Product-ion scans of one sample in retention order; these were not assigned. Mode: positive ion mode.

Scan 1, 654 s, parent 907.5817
226.9507 626 | 238.7627 93 | 362.9214 197 | 430.9117 200 | 441.2962 459 | 442.2928 214 | 487.3350 107 | 491.3383 104 | 493.2627 126 | 493.3157 114
494.5680 466 | 494.9129 93 | 519.2251 105 | 539.2382 999 | 540.2437 376 | 541.2415 164 | 553.2296 102 | 566.8893 133 | 607.2543 166 | 608.2409 171
629.2711 178 | 634.8845 97 | 702.8580 193 | 770.8571 152 | 861.4833 95 | 903.5571 114 | 904.5654 243 | 907.5685 318

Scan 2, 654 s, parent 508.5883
137.1361 84 | 158.9536 91 | 179.0604 79 | 226.0740 73 | 243.1313 86 | 254.2780 66 | 260.9247 84 | 270.3205 86 | 306.8096 64 | 306.8968 75
306.9526 80 | 368.1033 82 | 371.1596 70 | 380.3122 64 | 413.2560 75 | 439.1360 90 | 441.2940 999 | 442.3004 348 | 460.3069 82 | 465.2823 75
471.2606 82 | 493.2318 71 | 494.4083 90 | 505.2929 71 | 505.3375 70 | 505.3946 146 | 506.3393 73 | 506.3845 86

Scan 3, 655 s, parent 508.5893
51.9890 73 | 149.1331 65 | 167.9951 72 | 189.0183 84 | 199.0204 66 | 222.2305 89 | 226.9493 65 | 256.2651 85 | 263.0871 68 | 315.1747 70
321.9920 68 | 323.2290 72 | 331.1278 73 | 374.2704 68 | 389.3953 78 | 441.2978 999 | 441.3631 97 | 442.3021 189 | 443.3037 124 | 444.3073 70
464.3823 66 | 470.3332 66 | 481.3176 66 | 483.0703 89 | 504.2655 89 | 504.2968 68 | 505.3969 68 | 506.5565 104

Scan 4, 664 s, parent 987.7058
184.8957 60 | 199.9739 65 | 226.9486 330 | 315.1648 62 | 325.7575 64 | 347.0898 67 | 362.9245 99 | 366.0002 62 | 429.8903 68 | 430.9102 72
439.5050 65 | 440.9336 68 | 441.2978 999 | 442.2993 402 | 443.3037 91 | 457.2498 60 | 459.2507 61 | 490.5679 67 | 560.2748 64 | 569.3829 630
570.3844 185 | 572.3720 64 | 575.4242 65 | 656.1913 61 | 893.5256 75 | 941.5430 75 | 983.7064 90 | 984.7205 84

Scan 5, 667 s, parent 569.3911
117.1293 41 | 158.9644 96 | 167.1813 46 | 168.0755 49 | 178.1962 42 | 181.2092 48 | 217.0777 43 | 219.2090 43 | 226.9514 999 | 227.9541 60
267.2104 48 | 281.7280 43 | 294.9400 137 | 361.3051 46 | 362.9282 382 | 363.9331 147 | 364.9424 45 | 369.2517 44 | 430.9153 230 | 485.1342 58
533.3423 52 | 533.8205 64 | 539.2377 45 | 555.4468 45 | 562.3987 48 | 566.6204 55 | 567.4258 62 | 569.3834 751

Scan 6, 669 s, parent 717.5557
162.9057 370 | 172.0464 321 | 226.9552 608 | 259.2115 328 | 285.1858 321 | 301.1507 342 | 313.2115 775 | 314.2119 503 | 316.2253 384 | 329.2091 999
329.2562 335 | 381.2708 391 | 382.2699 489 | 448.3237 496 | 466.3301 398 | 521.2935 391 | 549.3890 342 | 581.3824 440 | 617.4705 426 | 655.5175 370
677.4478 985 | 678.4594 335 | 679.4648 363 | 685.5298 440 | 686.5178 398 | 687.5270 363 | 699.4885 384 | 699.5455 643

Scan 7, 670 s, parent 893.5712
133.1064 40 | 539.2411 999 | 540.2429 489 | 541.2452 77 | 583.2264 44 | 615.2630 69 | 893.5588 320

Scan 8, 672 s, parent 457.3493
120.9652 336 | 121.9645 43 | 162.0001 44 | 181.7855 49 | 194.8088 43 | 233.0915 317 | 234.1087 45 | 236.7749 41 | 291.1427 49 | 318.8892 43
320.8669 65 | 336.6601 47 | 344.9495 46 | 345.2161 999 | 346.0581 46 | 346.2159 161 | 347.2386 51 | 363.2358 48 | 367.2117 50 | 388.2812 41
410.3011 51 | 421.8393 42 | 422.0315 42 | 422.3505 44 | 447.1868 43 | 452.2688 45 | 454.8036 44 | 455.3117 632

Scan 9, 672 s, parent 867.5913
533.2542 292 | 534.2593 90 | 592.2695 433 | 593.2764 999 | 594.2778 246

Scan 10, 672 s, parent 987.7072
158.9630 125 | 205.1577 90 | 226.9532 279 | 263.1230 92 | 271.1877 106 | 297.1781 90 | 320.8613 102 | 333.1161 106 | 427.2404 90 | 439.2045 102
441.2132 94 | 441.2972 999 | 442.2946 219 | 457.2430 94 | 496.0624 96 | 522.5851 106 | 569.2471 127 | 569.3806 282 | 570.3944 215 | 571.3907 98
673.3823 94 | 764.4456 113 | 855.8642 100 | 870.3542 90 | 983.6994 330 | 984.7145 108 | 985.5990 141 | 985.7097 338

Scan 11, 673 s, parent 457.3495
120.9663 144 | 163.1087 80 | 184.8879 206 | 190.9027 75 | 220.1788 85 | 233.0908 380 | 233.1680 90 | 234.0926 129 | 254.8680 80 | 261.1212 75
279.7428 79 | 284.3087 80 | 320.8626 136 | 345.2172 999 | 346.2240 93 | 346.3697 79 | 347.2296 85 | 363.1676 79 | 363.2219 72 | 371.3148 87
413.2567 72 | 414.3094 72 | 437.3326 72 | 438.7948 74 | 455.0327 80 | 455.2187 72 | 455.3107 746 | 455.3964 79

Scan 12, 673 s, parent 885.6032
393.2812 45 | 467.5382 52 | 469.3239 47 | 494.5728 53 | 531.2404 41 | 532.8809 41 | 533.2505 411 | 534.2548 310 | 535.2675 61 | 549.2769 47
560.2404 47 | 592.2670 51 | 606.2827 459 | 607.0463 41 | 607.2890 999 | 607.3721 58 | 608.2915 445 | 609.2908 46 | 717.5469 45 | 883.5242 84
883.5615 63

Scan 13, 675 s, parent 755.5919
163.0710 294 | 217.1187 299 | 228.1627 264 | 229.1162 416 | 230.9280 243 | 231.1367 253 | 245.1524 842 | 273.1382 335 | 294.2005 248 | 307.3271 264
309.1818 395 | 310.2335 274 | 313.2076 999 | 347.2065 248 | 359.2193 279 | 369.2399 243 | 395.2560 466 | 412.2468 264 | 413.2662 968 | 414.2686 279
552.4528 248 | 556.7792 284 | 576.3737 253 | 702.9704 253 | 751.5321 264 | 752.4373 253 | 753.5504 375 | 753.6702 314

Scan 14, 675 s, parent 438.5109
105.8655 937 | 107.0916 749 | 116.9849 671 | 133.1018 733 | 148.0440 656 | 158.9616 781 | 171.0036 999 | 190.7932 624 | 225.1302 718 | 242.2873 671
247.1618 624 | 250.0616 671 | 264.1022 593 | 270.9779 656 | 286.9635 921 | 291.1801 781 | 296.1462 609 | 301.1371 687 | 315.1585 702 | 321.9033 889
369.1671 609 | 381.3352 609 | 386.0371 609 | 387.7240 640 | 405.2770 593 | 414.1362 671 | 436.3473 733 | 436.4017 702

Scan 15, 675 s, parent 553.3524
187.1471 49 | 189.1642 58 | 209.0181 65 | 209.1396 84 | 254.1732 44 | 268.2979 67 | 360.1215 42 | 386.1662 47 | 438.2998 40 | 441.2137 83
441.2874 61 | 441.3512 44 | 442.2244 60 | 444.0901 45 | 450.7167 50 | 461.3769 48 | 485.3684 64 | 497.2770 999 | 498.2775 311 | 498.3275 96
499.2953 78 | 510.3542 45 | 518.3169 54 | 550.4066 54 | 550.6255 107 | 550.8322 47 | 551.3454 42 | 551.3820 44

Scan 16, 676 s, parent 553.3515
132.0983 70 | 157.1007 63 | 187.1493 61 | 199.1448 58 | 201.1723 54 | 253.0556 61 | 262.1754 65 | 291.2013 60 | 340.2239 56 | 352.9044 58
353.4156 73 | 378.2293 55 | 409.1541 60 | 441.2159 116 | 441.3191 68 | 455.3453 51 | 460.4082 62 | 460.5406 65 | 477.7979 67 | 496.5693 52
497.2816 999 | 498.2840 424 | 499.0207 55 | 499.2961 62 | 508.5345 56 | 550.3179 66 | 550.6204 96 | 551.4247 96

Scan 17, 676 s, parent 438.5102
91.9983 703 | 167.1121 703 | 184.8825 535 | 185.1803 577 | 214.2546 647 | 254.8789 492 | 289.7798 703 | 301.1449 605 | 301.1829 563 | 311.9511 999
315.1629 591 | 316.1627 507 | 321.8685 549 | 331.1510 507 | 350.2384 549 | 388.6746 521 | 392.9320 591 | 393.2911 535 | 399.3496 647 | 402.2545 689
431.3615 535 | 435.3309 689

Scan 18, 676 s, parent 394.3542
134.0987 248 | 135.1005 294 | 148.1122 268 | 158.9634 999 | 170.0971 268 | 174.1052 268 | 180.9872 300 | 216.9197 274 | 226.9483 215 | 282.2332 320
322.2564 222 | 324.2726 242 | 350.8198 242 | 386.8481 300 | 392.1766 307

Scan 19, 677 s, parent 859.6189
150.1393 91 | 151.0700 79 | 158.9607 173 | 183.9338 100 | 185.8961 102 | 226.9507 171 | 235.1215 99 | 244.8430 87 | 274.1234 93 | 315.1615 95
346.0863 85 | 378.3222 95 | 438.5078 126 | 439.5049 108 | 441.2965 999 | 442.2991 502 | 461.3739 89 | 465.3156 87 | 494.5754 81 | 505.3341 93
583.8559 91 | 624.8373 140 | 667.3959 87 | 755.8049 93 | 796.7388 85 | 855.6650 91 | 857.5863 142 | 857.6648 97

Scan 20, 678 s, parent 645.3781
159.1179 405 | 199.0578 495 | 201.1554 846 | 226.9540 576 | 267.1556 414 | 287.1431 450 | 325.1729 999 | 394.2865 495 | 400.2491 423 | 419.2642 423
439.2809 414 | 441.3818 441 | 518.3909 450 | 528.3356 459 | 559.3982 495 | 585.4517 414 | 587.5438 441 | 588.0359 414 | 607.9031 603 | 609.4745 477
625.5889 441 | 627.4601 594 | 641.9588 414 | 642.6264 468 | 643.3634 990 | 643.4089 648 | 643.4922 765 | 643.5267 747

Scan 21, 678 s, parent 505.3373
197.1500 529 | 199.2038 529 | 226.9521 349 | 256.3172 541 | 263.0558 361 | 290.9738 505 | 295.2025 529 | 303.2643 890 | 321.8685 457 | 329.1944 541
362.2105 433 | 365.0533 614 | 371.1637 457 | 408.3453 638 | 437.2516 517 | 439.1432 457 | 441.2910 770 | 442.3022 457 | 447.3355 421 | 463.3691 529
475.3039 999 | 488.3190 337 | 502.4810 433 | 502.5318 879 | 503.2715 421 | 503.3052 866 | 503.3882 397 | 503.8183 397

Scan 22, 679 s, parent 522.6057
111.0079 44 | 184.8882 33 | 185.1129 37 | 206.0633 34 | 213.1171 36 | 214.1731 36 | 226.9566 60 | 247.0283 39 | 252.8738 43 | 270.3188 84
271.2642 34 | 305.9446 39 | 315.3602 31 | 321.8618 39 | 347.3320 33 | 382.0407 47 | 436.5075 34 | 442.0182 47 | 456.8539 34 | 469.7253 35
485.3738 32 | 494.2663 47 | 519.3672 60 | 519.5804 34 | 520.3766 63 | 520.5283 32 | 520.5748 48 | 522.5992 999

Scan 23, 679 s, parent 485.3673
143.0930 367 | 145.0976 348 | 226.9536 376 | 235.1371 394 | 274.1139 321 | 284.9184 357 | 290.1836 458 | 320.8449 357 | 352.8961 458 | 355.2219 339
386.2875 357 | 397.0783 367 | 418.2594 321 | 440.6926 339 | 441.2995 999 | 442.3073 504 | 443.3080 312 | 481.5484 293 | 482.5001 321 | 482.5474 532
483.3497 303 | 483.3924 348 | 483.5281 495 | 483.5628 339

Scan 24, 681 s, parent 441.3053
112.1047 42 | 162.9031 41 | 171.0036 40 | 226.9498 76 | 238.9634 50 | 288.7632 41 | 301.0125 46 | 303.9167 42 | 315.1516 60 | 371.1501 47
379.2892 46 | 381.3232 42 | 383.8030 45 | 431.4053 42 | 434.6650 55 | 438.5002 999 | 439.2875 74 | 439.3595 40 | 439.5052 857

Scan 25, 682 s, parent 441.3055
146.1199 43 | 184.2246 43 | 194.2172 43 | 225.2135 46 | 226.9612 43 | 261.0603 51 | 266.9559 43 | 275.9144 49 | 284.2921 69 | 301.9488 45
304.1490 43 | 311.8723 49 | 320.9071 48 | 337.7597 48 | 338.7004 47 | 367.3026 54 | 381.2102 52 | 401.2992 47 | 419.8174 51 | 438.2574 44
438.3923 44 | 438.5025 999 | 439.1537 45 | 439.2404 51 | 439.2887 46 | 439.3493 45 | 439.5028 863 | 439.7914 50

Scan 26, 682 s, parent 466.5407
125.0567 624 | 143.1159 449 | 151.0717 524 | 211.0231 487 | 226.9552 424 | 242.2814 999 | 250.8896 437 | 271.1675 524 | 352.8155 512 | 383.8808 562
406.3188 537 | 422.3534 524 | 423.3279 512 | 424.0203 474 | 432.4019 500 | 453.3608 549 | 464.3264 524

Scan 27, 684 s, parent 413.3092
137.0997 97 | 179.1415 91 | 216.9109 69 | 217.1689 81 | 343.1303 91 | 371.1672 79 | 372.1673 48 | 373.3368 111 | 385.2681 81 | 386.2532 75
395.2157 73 | 397.2958 69 | 411.1776 73 | 411.3392 67 | 413.3047 999

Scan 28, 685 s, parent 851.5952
79.9363 471 | 146.1204 392 | 226.9508 885 | 279.1744 421 | 295.1270 542 | 363.1904 727 | 379.1896 556 | 391.2268 392 | 430.9103 392 | 431.3524 535
432.3042 399 | 441.3107 613 | 442.3035 457 | 447.2495 428 | 448.2490 514 | 451.3221 564 | 461.2538 421 | 466.3032 435 | 625.4389 464 | 681.2989 399
717.5406 999 | 718.5384 763 | 719.5623 649 | 764.5352 399 | 834.5685 435 | 847.6520 407 | 848.6283 521 | 849.5698 935

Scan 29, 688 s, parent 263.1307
59.0772 241 | 71.1015 241 | 126.9542 302 | 128.9513 335 | 147.1499 241 | 155.1411 308 | 180.9858 355 | 261.1300 999

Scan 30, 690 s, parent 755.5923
175.1120 515 | 177.0918 776 | 202.1216 369 | 217.1172 439 | 223.0953 344 | 226.9469 331 | 229.1195 541 | 230.1254 649 | 246.1545 464 | 277.1471 573
285.1985 325 | 287.1594 420 | 311.2267 350 | 313.1786 388 | 325.2157 999 | 327.1842 496 | 329.1989 515 | 330.2093 376 | 345.2025 407 | 359.2238 325
399.8304 344 | 405.1933 318 | 413.2672 503 | 439.2675 325 | 499.4261 477 | 505.3266 356 | 737.5644 356 | 753.5377 662

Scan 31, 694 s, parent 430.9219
66.8809 94 | 90.9757 84 | 105.0703 80 | 111.8751 73 | 137.0597 86 | 158.9636 182 | 184.8805 101 | 187.1132 109 | 226.9504 999 | 227.9601 170
247.1616 80 | 294.9466 71 | 311.2930 77 | 411.3660 96 | 429.3263 103 | 429.3762 212

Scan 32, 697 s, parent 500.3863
137.1832 79 | 158.9646 204 | 183.1188 77 | 184.8873 92 | 198.1314 72 | 226.9514 999 | 227.9599 84 | 233.1805 95 | 252.8768 77 | 294.9411 62
295.0988 81 | 295.9371 92 | 312.2453 79 | 320.8575 112 | 324.0743 68 | 328.9259 92 | 362.9272 292 | 416.9517 68 | 430.9342 72 | 431.9072 86
456.3794 84 | 494.1178 68 | 494.4054 70 | 497.2996 72 | 497.5689 118 | 498.3595 61 | 498.5876 163 | 500.3794 341

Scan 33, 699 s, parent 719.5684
257.1461 94 | 261.1432 69 | 264.1319 77 | 305.1404 73 | 313.2095 124 | 327.2352 69 | 381.2699 77 | 411.3334 73 | 446.8894 98 | 447.9067 119
465.3376 117 | 515.8853 66 | 535.4114 72 | 545.4495 72 | 583.8786 74 | 634.8723 81 | 649.5069 69 | 655.5176 148 | 677.4948 106 | 689.5638 75
701.5549 167 | 702.5496 87 | 716.5278 85 | 716.7940 77 | 717.4258 77 | 717.5471 354 | 717.6686 65 | 719.5611 999

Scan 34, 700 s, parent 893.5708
538.2352 47 | 539.2416 999 | 540.2457 495 | 541.2460 88 | 583.2338 63 | 615.2587 109

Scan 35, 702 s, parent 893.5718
226.9538 45 | 539.2402 999 | 540.2442 398 | 541.2460 84 | 615.2544 120

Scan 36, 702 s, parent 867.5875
533.2543 324 | 534.2561 85 | 592.2691 458 | 593.2755 999 | 594.2771 245

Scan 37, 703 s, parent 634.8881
111.0828 62 | 121.0692 83 | 158.9649 222 | 176.9736 63 | 226.9518 999 | 265.9911 68 | 266.8325 90 | 294.9373 108 | 294.9722 100 | 362.9249 995
363.9280 86 | 363.9840 63 | 430.9120 699 | 431.9171 198 | 483.2737 66 | 498.8973 469 | 566.9007 94 | 569.3881 128 | 569.9116 66 | 570.3945 96
577.3530 76 | 593.3936 65 | 631.4427 80 | 631.5770 127 | 632.1043 69 | 632.5626 132 | 633.1152 96 | 634.8787 63

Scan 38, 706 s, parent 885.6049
226.9501 84 | 227.9554 18 | 284.8502 19 | 292.9934 17 | 294.9420 23 | 411.2107 23 | 411.2403 19 | 430.9128 19 | 441.2979 19 | 445.2111 17
466.5507 26 | 498.9307 18 | 533.2501 50 | 534.2743 23 | 535.2736 32 | 547.2682 60 | 548.2727 82 | 550.2642 19 | 606.2846 155 | 607.2910 381
608.2959 114 | 609.3037 42 | 609.4094 19 | 610.2546 19 | 660.5629 17 | 882.5559 20 | 883.6825 24 | 885.5918 999

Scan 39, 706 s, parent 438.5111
141.9377 786 | 158.9695 829 | 214.2511 999 | 241.1008 765 | 263.2007 957 | 304.9870 850 | 315.1436 765 | 333.0473 744 | 357.2455 829 | 368.1356 786
368.9801 850 | 369.7298 829

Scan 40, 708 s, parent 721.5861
158.9564 162 | 161.0588 184 | 176.1114 286 | 219.1347 200 | 226.9511 341 | 243.1350 179 | 245.1499 424 | 259.1645 157 | 269.1817 148 | 275.2041 174
305.1891 136 | 379.2464 181 | 420.8886 167 | 446.8881 145 | 447.9000 246 | 494.5578 172 | 549.3755 212 | 619.4836 157 | 655.5253 241 | 677.5117 510
678.5269 236 | 685.4485 155 | 701.5513 179 | 703.5647 148 | 718.2125 169 | 718.8076 942 | 719.5575 999 | 719.8215 470

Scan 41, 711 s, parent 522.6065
184.8878 999 | 185.8835 434 | 216.9214 444 | 226.0144 424 | 226.2479 404 | 240.2662 474 | 250.8736 383 | 266.1886 394 | 268.2906 394 | 268.3199 424
270.2699 444 | 270.3151 746 | 271.3246 444 | 272.3090 394 | 274.1745 394 | 306.1375 394 | 320.8581 545 | 322.0095 383 | 330.8412 373 | 363.0157 424
388.8546 504 | 413.6976 394 | 483.3671 494 | 509.1169 454 | 517.0926 404 | 520.2385 404 | 520.3792 757 | 520.5703 746

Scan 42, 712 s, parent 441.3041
53.0421 24 | 153.1613 22 | 158.9620 25 | 175.0411 27 | 185.0663 28 | 226.2009 25 | 302.1677 36 | 304.9802 24 | 305.0427 25 | 306.8878 23
308.9521 26 | 311.8838 27 | 343.1594 24 | 354.7408 37 | 367.6700 28 | 373.8403 35 | 406.2197 25 | 409.1494 29 | 418.9016 24 | 425.3711 24
430.1257 32 | 438.2075 23 | 438.2619 32 | 438.5041 275 | 439.2613 23 | 439.3134 23 | 439.5106 390 | 441.2991 999

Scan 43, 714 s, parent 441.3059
207.1326 78 | 214.2569 69 | 315.1754 92 | 331.6794 86 | 354.3847 86 | 371.1703 78 | 372.1642 82 | 375.1960 95 | 375.4120 82 | 438.2419 78
438.5049 332 | 439.1591 92 | 439.3218 71 | 439.5094 378 | 441.2995 999

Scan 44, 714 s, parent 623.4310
141.1303 72 | 226.9485 155 | 229.1557 76 | 254.2814 76 | 263.1265 83 | 275.1166 189 | 276.1136 70 | 276.1533 78 | 320.3378 65 | 324.1535 117
340.3536 148 | 341.3549 78 | 420.8796 72 | 482.2887 79 | 492.5493 67 | 494.5568 79 | 530.3953 70 | 542.3248 87 | 543.4843 70 | 555.3811 74
557.5127 88 | 559.3847 76 | 583.4598 74 | 587.2821 67 | 620.4095 87 | 620.4655 69 | 621.4169 137 | 623.4242 999

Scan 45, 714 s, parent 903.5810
158.9645 177 | 226.9509 369 | 294.9466 157 | 362.9272 347 | 430.9170 257 | 460.2105 192 | 461.2136 185 | 519.2477 209 | 520.2451 462 | 539.2521 236
553.2524 294 | 566.8960 177 | 575.2698 609 | 587.2332 194 | 593.2703 214 | 606.2899 312 | 622.2671 148 | 624.2910 164 | 625.2477 155 | 634.8799 349
635.2794 203 | 661.3019 279 | 702.8607 207 | 770.8645 203 | 885.5448 177 | 887.5656 196 | 901.5727 292 | 903.5684 999

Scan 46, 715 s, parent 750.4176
121.1045 57 | 146.1212 49 | 158.9645 61 | 177.0932 56 | 193.0877 54 | 226.9534 226 | 229.1169 75 | 243.9495 57 | 251.1016 85 | 331.1467 55
371.2470 55 | 381.2968 53 | 413.2460 51 | 483.9030 57 | 591.6555 56 | 693.3271 59 | 695.3084 56 | 709.3761 999 | 710.3842 320 | 711.0579 58
711.3823 391 | 712.3381 74 | 712.3845 144 | 713.3853 52 | 746.8424 51 | 747.5185 70 | 747.8617 95 | 750.4138 120

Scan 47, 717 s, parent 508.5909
186.0907 269 | 226.9500 604 | 242.9272 257 | 249.2089 263 | 254.2521 311 | 255.1447 287 | 256.3019 263 | 270.3109 281 | 294.9413 299 | 317.6671 317
318.7820 269 | 322.8462 287 | 347.6750 311 | 356.3724 245 | 366.4034 251 | 420.4988 275 | 439.1380 407 | 440.9742 269 | 441.2953 999 | 447.9187 299
469.3322 401 | 474.7897 263 | 487.8107 293 | 488.7740 269 | 491.3383 257 | 495.8134 263 | 503.8141 305 | 504.3324 437

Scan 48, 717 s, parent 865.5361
226.9523 42 | 533.2527 313 | 587.2310 81 | 592.2663 601 | 593.2744 999

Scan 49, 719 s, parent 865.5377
533.2560 354 | 587.2209 43 | 592.2688 495 | 593.2764 999 | 594.2719 40

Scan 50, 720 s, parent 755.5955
149.1285 59 | 174.1336 62 | 226.9509 116 | 343.1812 67 | 386.3345 65 | 445.2739 72 | 488.8717 92 | 489.1887 68 | 534.0914 58 | 545.3462 67
602.3932 58 | 625.7565 68 | 641.3117 62 | 655.4824 62 | 690.8749 65 | 695.3339 182 | 695.3633 70 | 710.3902 227 | 711.3803 999 | 711.4722 61
712.3825 457 | 712.4549 92 | 713.3823 213 | 714.1603 59 | 715.6345 63 | 721.5820 66 | 752.6389 70 | 753.5927 84

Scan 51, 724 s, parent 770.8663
91.0059 92 | 125.0855 99 | 133.8834 99 | 226.9512 999 | 227.9608 94 | 305.1077 92 | 362.9254 372 | 401.2472 94 | 430.9157 305 | 471.4386 92
473.0761 161 | 493.0514 103 | 496.9395 103 | 498.9037 410 | 508.3946 119 | 517.3782 101 | 536.5769 99 | 566.8884 546 | 572.4036 90 | 596.4417 150
634.8640 181 | 635.8912 166 | 702.8685 146 | 707.5517 101 | 727.4811 105 | 728.4871 110 | 730.5169 94 | 767.5895 121

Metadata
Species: Cyanobacteria
Mass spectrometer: maXis
Preparation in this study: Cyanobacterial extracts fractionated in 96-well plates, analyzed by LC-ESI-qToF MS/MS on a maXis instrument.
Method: LC-ESI-qToF MS/MS, maXis
Study: Cyanobacteria
